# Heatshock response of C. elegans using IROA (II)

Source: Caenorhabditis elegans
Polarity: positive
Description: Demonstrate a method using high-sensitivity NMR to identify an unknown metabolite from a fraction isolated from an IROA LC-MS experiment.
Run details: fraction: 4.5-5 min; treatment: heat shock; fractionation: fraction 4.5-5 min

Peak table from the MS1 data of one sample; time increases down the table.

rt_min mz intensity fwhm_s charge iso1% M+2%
4.64 578.6311 7.3e5 3 - - -
4.64 229.1746 7.0e5 3 - - -
4.64 508.1885 6.3e5 2 - - -
4.64 976.2758 5.8e5 2 - - -
4.64 974.2682 4.2e5 3 - - -
4.64 524.2419 5.3e6 2 - - -
4.64 505.1787 5.1e6 3 1 51 21
4.64 308.1109 4.6e6 3 - - -
4.64 518.2111 4.6e6 3 - - -
4.64 523.2385 3.8e6 3 - - -
4.64 525.2456 3.8e6 2 1 17 -
4.64 260.6127 3.7e6 3 - - -
4.64 512.2026 3.2e6 3 - - -
4.64 220.1443 2.9e6 3 - - -
4.64 522.2351 2.9e6 2 - - -
4.64 224.1578 2.9e6 3 - - -
4.64 227.1679 2.7e6 3 - - -
4.64 151.0520 2.3e6 3 - - -
4.64 166.0525 1.9e6 3 - - -
4.64 146.0352 1.9e6 3 - - -
4.64 221.1478 1.8e6 3 - - -
4.64 226.1647 1.5e6 3 - - -
4.64 511.1997 1.5e6 2 - - -
4.64 230.1780 1.5e6 3 - - -
4.64 521.2328 1.3e6 2 - - -
4.64 510.1961 1.3e6 2 - - -
4.64 258.1045 1.2e6 2 - - -
4.64 347.2441 1.0e6 3 - - -
4.64 228.1711 1.0e6 2 - - -
4.64 160.0757 9.4e5 4 - - -
4.64 236.1282 9.0e5 3 - - -
4.64 223.1544 8.6e5 3 - - -
4.64 577.9616 8.5e5 3 3 68 -
4.64 245.1583 8.2e5 3 - - -
4.64 171.0583 8.0e5 3 - - -
4.64 509.1917 7.0e5 2 - - -
4.64 170.1093 7.0e5 4 - - -
4.64 149.0453 6.3e5 3 - - -
4.64 304.0977 5.9e5 2 - - -
4.64 139.1043 5.5e5 3 - - -
4.64 351.2574 5.2e5 3 - - -
4.64 178.6409 4.9e5 2 - - -
4.64 137.0885 4.8e5 3 - - -
4.65 503.1720 4.6e6 3 - - -
4.65 145.0319 3.6e6 3 - - -
4.65 167.0558 3.3e6 3 - - -
4.65 245.1502 3.1e6 3 - - -
4.65 165.0492 2.9e6 3 - - -
4.65 307.1076 2.0e6 3 - - -
4.65 178.1340 1.9e6 3 - - -
4.65 258.6058 1.8e6 3 - - -
4.65 356.2742 1.7e6 3 - - -
4.65 150.0486 1.4e6 3 - - -
4.65 225.1613 1.4e6 3 - - -
4.65 357.2777 1.2e6 4 - - -
4.65 354.2675 1.1e6 3 - - -
4.65 306.1042 1.1e6 3 - - -
4.65 228.0822 1.1e6 4 - - -
4.65 348.2477 1.0e6 3 - - -
4.65 137.0458 9.3e5 2 - - -
4.65 142.0627 9.0e5 3 - - -
4.65 363.2980 8.9e5 2 - - -
4.65 165.0382 8.6e5 3 - - -
4.65 97.0285 8.2e5 3 - - -
4.65 358.2809 8.2e5 4 - - -
4.65 257.6024 7.0e5 2 - - -
4.65 256.5993 6.6e5 3 - - -
4.65 353.2641 6.4e5 3 - - -
4.65 175.0867 6.3e5 2 - - -
4.65 381.1140 5.2e5 3 - - -
4.65 244.1549 4.3e5 2 - - -
4.65 130.0650 3.3e6 5 - - -
4.65 240.1334 2.7e6 3 - - -
4.65 249.1635 1.8e6 4 - - -
4.65 241.1367 1.3e6 3 - - -
4.65 498.3024 1.3e6 2 - - -
4.65 487.2651 1.2e6 2 - - -
4.65 355.2710 1.2e6 3 - - -
4.65 488.2686 9.2e5 2 - - -
4.65 275.1608 8.9e5 2 - - -
4.65 268.1367 8.8e5 3 - - -
4.65 497.2988 7.5e5 2 - - -
4.65 204.1236 7.1e5 5 - - -
4.65 362.2945 7.1e5 3 - - -
4.65 257.1007 6.2e5 3 - - -
4.65 527.1429 6.0e5 3 - - -
4.65 179.1279 6.0e5 4 - - -
4.65 301.0768 4.4e5 3 - - -
4.65 157.0761 4.2e5 4 - - -
4.66 238.1267 3.7e6 3 - - -
4.66 239.1301 2.1e6 4 - - -
4.66 247.1568 1.9e6 3 - - -
4.66 322.0662 1.7e6 3 1 35 -
4.66 248.1604 1.6e6 3 - - -
4.66 227.0790 1.6e6 4 - - -
4.66 267.1337 1.4e6 3 - - -
4.66 276.1642 1.2e6 3 - - -
4.66 237.1132 9.5e5 4 - - -
4.66 349.2512 8.4e5 3 - - -
4.66 350.2539 8.2e5 3 - - -
